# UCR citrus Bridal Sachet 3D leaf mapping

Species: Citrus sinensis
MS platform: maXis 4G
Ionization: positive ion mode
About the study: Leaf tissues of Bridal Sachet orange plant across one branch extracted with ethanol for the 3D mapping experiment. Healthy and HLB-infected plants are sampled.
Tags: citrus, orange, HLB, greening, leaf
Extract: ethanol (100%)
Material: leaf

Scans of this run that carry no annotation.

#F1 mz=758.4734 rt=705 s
Product m/z: 215.091 216.098 243.124 287.142 331.175 347.169 419.223 507.271 523.273 685.370 713.441 754.524 755.467 758.474
abundance: 4 3 4 3 4 5 3 4 4 4 3 7 3 100

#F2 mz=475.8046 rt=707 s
Product m/z: 133.089 144.078 165.089 177.115 188.105 277.215 408.755 411.229 464.828 465.308 468.297 473.324 473.838 475.804
abundance: 59 40 33 36 44 37 30 100 30 44 34 32 28 38

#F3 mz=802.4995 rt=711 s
Product m/z: 155.070 171.063 218.076 227.139 279.222 304.239 347.178 375.194 551.273 551.310 669.424 798.560 799.569 802.503
abundance: 3 3 3 3 3 2 2 8 3 4 5 14 4 100

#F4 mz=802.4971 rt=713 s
Product m/z: 89.062 134.091 139.074 199.095 287.143 315.198 331.164 375.197 551.304 567.319 798.556 799.491 799.548 802.503
abundance: 4 3 3 5 3 3 2 6 3 3 8 3 8 100

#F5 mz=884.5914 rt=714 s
Product m/z: 87.044 89.056 133.083 175.095 183.104 207.155 219.124 233.192 277.217 713.455 714.391 837.479 882.625 884.589
abundance: 13 14 19 10 10 7 10 15 18 10 9 6 13 100

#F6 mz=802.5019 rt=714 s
Product m/z: 95.048 183.098 184.107 195.063 199.103 243.119 359.207 398.828 436.222 463.243 567.302 743.442 798.553 802.503
abundance: 3 4 3 3 3 3 2 3 3 4 7 3 12 100

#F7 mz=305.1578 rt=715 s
Product m/z: 82.943 147.058 162.904 256.860 269.861 280.968 305.160
abundance: 4 3 7 5 3 3 100

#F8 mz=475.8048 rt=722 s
Product m/z: 89.056 133.083 209.120 221.143 223.165 233.190 243.148 254.143 324.226 326.205 411.724 467.293 467.789 475.806
abundance: 24 39 33 51 32 27 43 25 26 30 31 62 28 100

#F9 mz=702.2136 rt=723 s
Product m/z: 167.055 223.063 225.045 233.185 266.996 285.008 286.007 299.063 355.066 359.029 371.101 372.100 430.094 445.121
abundance: 35 44 100 27 26 44 27 97 53 39 94 26 23 32

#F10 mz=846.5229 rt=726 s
Product m/z: 135.096 173.097 375.196 456.276 523.269 567.295 595.328 611.325 808.001 842.515 842.577 843.583 844.595 846.522
abundance: 6 5 5 5 5 5 5 6 7 5 10 8 7 100

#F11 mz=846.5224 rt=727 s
Product m/z: 176.102 199.108 259.976 523.268 611.319 713.419 773.427 774.439 807.996 842.567 843.557 844.612 844.736 846.523
abundance: 5 6 6 5 6 5 8 6 9 13 8 6 6 100

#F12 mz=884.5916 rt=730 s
Product m/z: 87.042 89.058 133.085 149.136 221.141 233.186 234.194 277.217 376.130 447.262 713.445 714.450 817.444 884.587
abundance: 9 22 28 6 5 16 7 13 5 5 34 11 6 100

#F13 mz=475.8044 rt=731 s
Product m/z: 89.061 133.083 137.008 234.198 254.137 265.168 315.227 411.236 411.727 459.285 465.323 467.280 467.788 475.805
abundance: 80 70 48 55 52 73 48 100 53 47 61 70 58 41

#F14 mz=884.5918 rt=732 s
Product m/z: 89.058 133.087 147.079 203.122 233.189 253.135 277.221 471.287 551.318 713.394 713.451 714.444 723.448 884.597
abundance: 15 11 8 6 11 6 11 6 8 8 21 8 8 100

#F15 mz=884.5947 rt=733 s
Product m/z: 89.059 133.087 175.075 233.187 234.185 277.219 597.211 655.341 713.462 714.443 715.451 756.455 867.559 884.592
abundance: 24 14 4 21 4 10 4 5 18 7 4 4 7 100

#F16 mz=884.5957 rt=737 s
Product m/z: 89.060 133.086 147.082 167.107 233.190 587.842 713.441 713.491 714.436 715.447 771.990 867.557 867.604 884.595
abundance: 13 21 9 8 23 9 51 9 15 12 8 10 8 100

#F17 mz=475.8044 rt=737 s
Product m/z: 131.072 133.088 221.140 232.118 235.126 251.112 262.966 367.753 409.265 411.184 411.226 467.293 473.334 475.809
abundance: 42 100 75 39 43 43 43 46 43 67 60 57 75 64

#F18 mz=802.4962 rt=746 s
Product m/z: 128.041 164.154 199.097 214.139 233.183 317.221 375.197 375.219 507.277 730.424 781.515 798.545 799.533 802.501
abundance: 3 3 9 2 3 3 3 3 4 3 4 9 4 100

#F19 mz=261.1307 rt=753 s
Product m/z: 237.973 258.874 261.131
abundance: 12 6 100

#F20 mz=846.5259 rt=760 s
Product m/z: 89.059 133.086 199.096 246.110 271.154 277.226 303.157 375.205 507.278 713.439 842.579 843.576 844.573 846.525
abundance: 6 7 5 6 7 6 6 6 5 8 13 6 12 100

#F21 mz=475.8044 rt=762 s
Product m/z: 89.061 113.142 197.111 232.133 233.187 287.146 360.866 363.188 411.222 464.807 465.331 467.291 467.788 475.810
abundance: 81 55 47 73 64 48 47 42 78 84 53 100 44 45

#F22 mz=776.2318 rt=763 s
Product m/z: 207.033 223.060 225.041 226.045 283.032 299.062 300.066 355.068 371.103 429.086 445.120 446.123 773.445 774.440
abundance: 23 41 61 25 20 78 34 86 100 39 65 20 94 41

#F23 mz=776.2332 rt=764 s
Product m/z: 223.067 225.044 226.041 285.007 286.014 299.063 355.069 356.074 360.031 371.103 372.101 503.100 773.453 774.448
abundance: 19 31 16 49 20 21 50 23 23 31 28 15 100 26

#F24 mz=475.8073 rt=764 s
Product m/z: 89.058 177.112 219.146 277.215 307.681 356.234 407.173 408.740 411.228 460.292 464.815 467.292 473.349 475.808
abundance: 58 50 29 43 32 30 31 64 83 29 82 100 38 40

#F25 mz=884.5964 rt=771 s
Product m/z: 89.058 121.068 133.086 147.078 165.091 167.111 177.108 233.191 277.214 713.451 714.435 715.441 757.429 884.588
abundance: 11 11 12 7 8 6 8 26 16 49 20 7 10 100

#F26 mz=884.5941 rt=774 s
Product m/z: 89.060 119.051 133.088 149.096 165.092 177.109 233.189 277.216 278.225 581.365 713.447 714.488 867.573 884.596
abundance: 19 8 14 10 20 8 17 26 21 9 74 17 11 100

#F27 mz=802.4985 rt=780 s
Product m/z: 188.066 243.123 245.108 271.151 277.219 287.146 347.169 375.196 669.422 729.412 798.548 799.548 800.551 802.504
abundance: 3 5 3 4 3 4 3 4 5 4 8 3 3 100

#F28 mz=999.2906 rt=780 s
Product m/z: 225.043 285.012 299.062 300.062 355.071 356.073 359.030 360.032 371.099 372.101 373.083 429.089 445.117 503.107
abundance: 56 45 84 30 77 41 66 21 100 29 27 24 62 22

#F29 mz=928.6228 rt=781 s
Product m/z: 133.086 233.193 277.215 341.949 606.738 625.379 713.444 757.470 757.557 758.481 759.476 879.394 924.023 928.626
abundance: 14 10 14 9 8 10 13 100 10 42 18 9 8 51

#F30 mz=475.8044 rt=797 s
Product m/z: 89.058 121.068 133.091 147.081 163.918 233.193 277.211 304.192 358.195 411.215 437.237 464.817 467.287 475.809
abundance: 55 70 51 70 58 53 62 66 53 100 55 86 74 58

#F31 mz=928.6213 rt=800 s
Product m/z: 89.057 91.052 133.086 192.112 233.177 277.218 278.207 287.145 625.388 757.475 758.469 759.471 845.528 928.624
abundance: 13 10 24 10 13 18 10 13 12 100 33 16 11 55

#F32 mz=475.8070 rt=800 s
Product m/z: 133.089 184.890 210.116 254.145 277.208 310.061 326.200 409.152 409.252 411.222 411.740 467.300 474.256 475.807
abundance: 100 56 69 69 43 40 50 40 51 52 44 91 59 67

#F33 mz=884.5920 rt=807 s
Product m/z: 133.086 219.122 233.192 234.195 277.217 375.201 713.444 714.440 715.446 757.487 867.557 867.611 868.550 884.598
abundance: 24 9 18 8 31 10 88 44 15 14 11 9 9 100

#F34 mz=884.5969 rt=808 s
Product m/z: 89.060 131.068 133.085 147.081 177.116 199.090 233.190 260.209 277.216 478.795 713.446 714.452 757.454 884.596
abundance: 35 8 19 10 16 9 11 8 9 11 100 47 8 92

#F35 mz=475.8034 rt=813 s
Product m/z: 89.058 133.086 152.978 210.120 221.136 298.672 409.144 412.229 426.272 457.263 459.274 464.815 467.290 473.328
abundance: 49 44 31 33 33 33 30 45 28 32 51 56 100 35

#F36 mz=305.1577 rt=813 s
Product m/z: 269.871 287.149 301.897 303.136 305.157
abundance: 5 7 7 8 100

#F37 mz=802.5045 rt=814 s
Product m/z: 133.089 171.061 233.189 243.121 271.150 315.179 391.199 463.252 479.244 551.317 798.549 799.555 800.480 802.502
abundance: 4 3 3 4 3 3 3 5 4 3 8 5 4 100

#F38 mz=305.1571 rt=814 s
Product m/z: 80.948 129.989 138.908 282.035 303.146 305.157
abundance: 5 5 4 4 12 100

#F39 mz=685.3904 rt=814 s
Product m/z: 149.041 167.058 225.043 239.093 285.007 299.061 300.061 355.064 359.024 360.028 429.088 430.096 683.397 685.394
abundance: 8 9 7 9 5 11 6 7 19 11 24 6 14 100

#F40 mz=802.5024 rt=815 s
Product m/z: 89.059 155.067 227.125 243.125 259.114 287.145 331.168 375.188 435.219 551.303 669.423 798.551 799.544 802.500
abundance: 3 2 3 3 2 2 4 3 3 3 3 10 4 100

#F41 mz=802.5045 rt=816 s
Product m/z: 140.070 177.120 199.101 287.146 315.187 375.195 419.215 551.296 567.292 729.397 798.543 799.493 799.554 802.501
abundance: 2 2 4 2 3 3 2 3 3 4 6 2 5 100

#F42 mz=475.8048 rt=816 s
Product m/z: 89.060 121.047 150.072 166.089 188.106 210.117 232.133 276.157 303.229 411.049 411.228 464.817 467.295 473.343
abundance: 100 35 46 50 42 32 58 32 33 33 51 55 53 59

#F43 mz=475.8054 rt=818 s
Product m/z: 107.071 121.065 133.096 150.068 254.144 277.215 344.176 370.783 391.229 407.208 411.228 464.821 467.293 475.805
abundance: 22 26 28 37 40 28 31 21 21 24 94 35 100 52

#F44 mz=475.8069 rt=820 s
Product m/z: 89.057 133.087 165.090 177.113 188.104 276.152 278.214 315.183 411.452 411.721 459.284 467.313 467.792 473.353
abundance: 33 100 46 80 26 55 37 35 27 31 32 32 63 31

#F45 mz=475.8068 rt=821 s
Product m/z: 89.058 117.071 121.063 133.086 225.830 277.213 304.200 408.754 411.229 411.732 445.780 464.815 467.286 475.803
abundance: 73 29 68 36 34 59 50 32 100 50 36 60 35 33

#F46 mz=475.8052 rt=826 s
Product m/z: 89.060 116.054 121.065 177.117 188.109 232.123 233.189 277.219 411.229 464.813 467.288 467.782 473.323 475.806
abundance: 33 26 36 29 44 28 44 32 33 43 100 29 44 52

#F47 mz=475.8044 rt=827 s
Product m/z: 113.127 121.063 133.087 177.114 233.191 409.256 411.234 411.732 412.234 421.246 459.284 467.292 473.325 473.826
abundance: 32 46 58 31 43 33 100 48 43 32 62 62 42 38

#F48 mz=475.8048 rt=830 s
Product m/z: 114.137 133.088 184.886 226.945 277.217 301.720 327.208 389.711 407.208 408.750 411.225 459.287 467.292 467.796
abundance: 34 46 30 26 30 26 26 28 30 25 100 40 69 30

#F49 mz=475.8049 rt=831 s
Product m/z: 89.058 133.090 157.099 177.111 221.130 233.180 278.907 283.174 411.233 467.294 467.795 473.326 473.846 475.799
abundance: 41 58 29 54 32 32 39 48 51 44 33 32 32 100

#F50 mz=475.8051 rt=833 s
Product m/z: 121.067 133.085 150.081 158.971 199.096 210.115 254.137 411.231 411.724 451.235 464.808 473.327 474.287 475.806
abundance: 46 66 75 43 47 96 43 100 51 66 85 54 66 71

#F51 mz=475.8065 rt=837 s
Product m/z: 89.058 121.064 133.085 184.890 188.069 232.134 405.258 459.276 464.824 465.310 467.284 467.319 467.788 475.806
abundance: 86 43 59 41 37 43 39 59 57 100 47 63 40 43

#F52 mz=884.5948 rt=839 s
Product m/z: 131.069 133.089 165.091 233.191 277.220 385.160 713.444 714.429 715.407 715.461 757.476 758.478 807.000 884.589
abundance: 8 12 9 31 10 7 73 14 6 8 19 11 10 100

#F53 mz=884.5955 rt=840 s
Product m/z: 117.090 133.087 147.079 191.093 233.191 277.218 581.377 626.365 713.444 714.448 715.444 818.486 867.547 884.591
abundance: 11 19 11 8 26 22 9 10 82 22 9 9 9 100

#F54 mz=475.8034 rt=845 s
Product m/z: 89.060 133.082 177.107 188.102 191.108 315.182 316.853 353.214 405.249 407.206 409.236 464.821 473.317 475.805
abundance: 54 43 54 44 44 52 52 72 49 49 46 90 57 100

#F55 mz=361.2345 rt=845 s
Product m/z: 90.969 158.964 190.899 226.949 249.113 294.074 295.086 359.147 359.218 361.238
abundance: 7 6 4 11 3 2 3 2 4 100

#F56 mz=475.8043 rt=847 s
Product m/z: 89.057 121.067 133.083 166.094 209.111 248.132 277.213 326.198 331.185 407.214 411.258 411.739 432.973 464.793
abundance: 37 46 100 25 22 24 31 28 22 26 28 22 22 44

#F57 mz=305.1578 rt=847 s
Product m/z: 91.052 198.949 303.138 305.157
abundance: 3 4 16 100

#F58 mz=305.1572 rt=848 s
Product m/z: 80.947 159.089 303.139 303.161 305.157
abundance: 10 7 16 10 100

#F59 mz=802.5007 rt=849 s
Product m/z: 199.095 246.102 259.103 331.182 463.249 479.259 539.292 551.299 669.413 670.412 713.439 798.549 799.562 802.498
abundance: 4 2 3 3 4 3 2 4 6 3 3 6 5 100

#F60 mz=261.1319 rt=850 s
Product m/z: 162.998 210.915 261.132
abundance: 6 6 100

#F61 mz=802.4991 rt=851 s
Product m/z: 155.070 199.096 287.147 376.199 463.256 523.271 551.298 567.297 669.407 670.425 729.411 798.546 799.550 802.500
abundance: 3 5 2 2 2 2 3 2 3 2 3 10 6 100

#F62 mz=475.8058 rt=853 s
Product m/z: 113.133 133.086 188.097 199.092 215.088 234.201 259.127 276.158 409.262 412.234 459.270 459.306 464.117 467.283
abundance: 40 100 52 36 34 42 44 39 55 38 38 44 34 86

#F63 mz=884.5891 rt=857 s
Product m/z: 89.062 133.085 214.121 233.191 243.935 272.150 283.178 311.301 581.366 713.447 714.438 758.479 759.475 884.594
abundance: 16 15 5 6 5 5 8 9 10 42 16 6 6 100

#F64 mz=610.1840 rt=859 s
Product m/z: 149.048 167.055 239.094 267.007 283.035 285.012 286.008 299.064 355.073 356.072 357.061 400.984 418.991 610.180
abundance: 16 25 37 14 13 44 16 47 100 23 18 19 17 90

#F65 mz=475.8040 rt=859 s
Product m/z: 117.070 168.102 177.112 186.082 243.151 356.105 407.203 411.228 411.732 456.799 464.252 464.821 467.288 467.803
abundance: 36 47 42 48 66 43 42 99 57 38 42 65 100 38

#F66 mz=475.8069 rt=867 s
Product m/z: 121.064 171.053 177.131 188.121 218.170 221.138 232.132 411.237 420.233 464.823 465.319 467.297 467.796 475.805
abundance: 73 46 56 40 44 69 88 79 59 66 61 76 68 100

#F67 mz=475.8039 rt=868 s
Product m/z: 121.067 133.084 166.092 232.130 255.163 277.214 278.230 321.243 409.259 411.226 459.285 464.819 467.288 475.802
abundance: 45 86 47 52 64 49 45 70 52 100 58 72 53 46

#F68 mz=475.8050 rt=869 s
Product m/z: 89.063 90.979 121.065 133.085 155.100 210.121 216.086 221.140 233.193 411.214 459.284 465.305 467.291 475.809
abundance: 57 47 52 76 43 66 40 66 54 41 38 38 100 59

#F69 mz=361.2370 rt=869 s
Product m/z: 90.978 158.933 158.964 226.955 249.112 277.069 294.949 308.336 313.010 341.028 359.217 361.238
abundance: 3 3 9 15 2 2 4 2 2 3 6 100

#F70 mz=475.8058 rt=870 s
Product m/z: 89.060 133.087 146.097 175.096 177.111 200.946 260.154 276.160 326.205 407.212 409.253 411.229 464.817 467.808
abundance: 100 34 25 24 78 23 29 26 33 26 30 44 24 48

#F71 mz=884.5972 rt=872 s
Product m/z: 89.061 131.071 133.086 147.078 149.093 165.095 177.113 226.956 233.192 277.218 757.454 867.574 868.581 884.597
abundance: 20 8 8 7 6 5 7 7 23 9 8 6 7 100

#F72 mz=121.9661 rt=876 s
Product m/z: 94.065 105.068 121.966
abundance: 4 4 100

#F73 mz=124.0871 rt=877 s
Product m/z: 83.056 124.087
abundance: 2 100

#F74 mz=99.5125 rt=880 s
Product m/z: 78.997 88.006 89.002 97.010 98.007
abundance: 8 18 9 100 18

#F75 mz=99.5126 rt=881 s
Product m/z: 88.003 90.002 92.946 96.010 97.009 98.004
abundance: 33 8 6 12 100 32

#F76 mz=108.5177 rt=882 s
Product m/z: 86.983 87.004 90.947 94.911 95.860 96.010 97.012 97.958 105.018 105.030
abundance: 8 100 6 14 6 48 16 12 15 16

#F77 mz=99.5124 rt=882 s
Product m/z: 87.004 88.006 90.951 96.009 97.007
abundance: 23 100 21 74 61

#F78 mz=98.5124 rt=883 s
Product m/z: 74.939 77.999 85.931 86.006 87.005 87.099 88.005 90.948 95.049 96.010 96.958 97.011
abundance: 3 16 5 9 78 7 6 5 4 100 9 26

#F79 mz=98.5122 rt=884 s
Product m/z: 75.887 77.998 87.004 96.010
abundance: 3 20 100 53

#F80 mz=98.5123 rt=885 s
Product m/z: 86.006 87.006 87.082 88.006 90.947 95.008 96.008 97.010
abundance: 5 72 11 12 7 13 100 8

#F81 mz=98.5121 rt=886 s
Product m/z: 77.999 87.004 95.013 96.010
abundance: 10 92 32 100

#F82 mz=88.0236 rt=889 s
Product m/z: 87.004 87.508
abundance: 100 30

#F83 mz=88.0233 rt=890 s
Product m/z: 87.004
abundance: 100

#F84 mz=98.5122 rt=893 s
Product m/z: 86.007 87.004 88.007 90.948 96.009
abundance: 8 100 6 8 63

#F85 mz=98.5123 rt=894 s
Product m/z: 77.998 87.004 88.003 90.948 91.896 95.013 96.010 97.010
abundance: 5 93 3 9 3 19 100 13

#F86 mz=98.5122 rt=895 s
Product m/z: 77.997 78.058 86.007 87.004 87.041 87.068 88.005 90.946 91.946 95.010 96.009 97.008
abundance: 5 3 8 100 5 4 3 4 2 3 81 4

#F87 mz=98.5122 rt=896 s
Product m/z: 78.000 86.007 87.004 87.083 89.938 90.011 90.944 94.012 95.010 96.009 96.031
abundance: 5 32 100 6 5 3 4 6 12 92 2

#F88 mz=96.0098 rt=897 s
Product m/z: 77.999 82.994 86.008 87.004 88.005 89.005 90.948 94.011 96.010
abundance: 8 2 10 100 5 2 3 3 47

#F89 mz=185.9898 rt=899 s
Product m/z: 88.933 113.963 115.942 116.973 118.942 123.946 128.953 130.966 133.975 136.952 159.971 163.938 179.956 181.953
abundance: 17 26 20 30 26 17 55 24 16 19 34 44 17 100

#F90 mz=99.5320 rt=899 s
Product m/z: 74.938 77.998 87.004 88.005 89.943 90.949 96.009 98.012
abundance: 4 6 100 7 5 10 43 6

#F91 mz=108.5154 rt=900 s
Product m/z: 77.996 79.997 86.008 87.004 88.005 90.947 95.014 96.010 97.009 97.954 99.948 100.942 105.016
abundance: 10 3 31 100 6 3 8 40 6 2 15 3 5
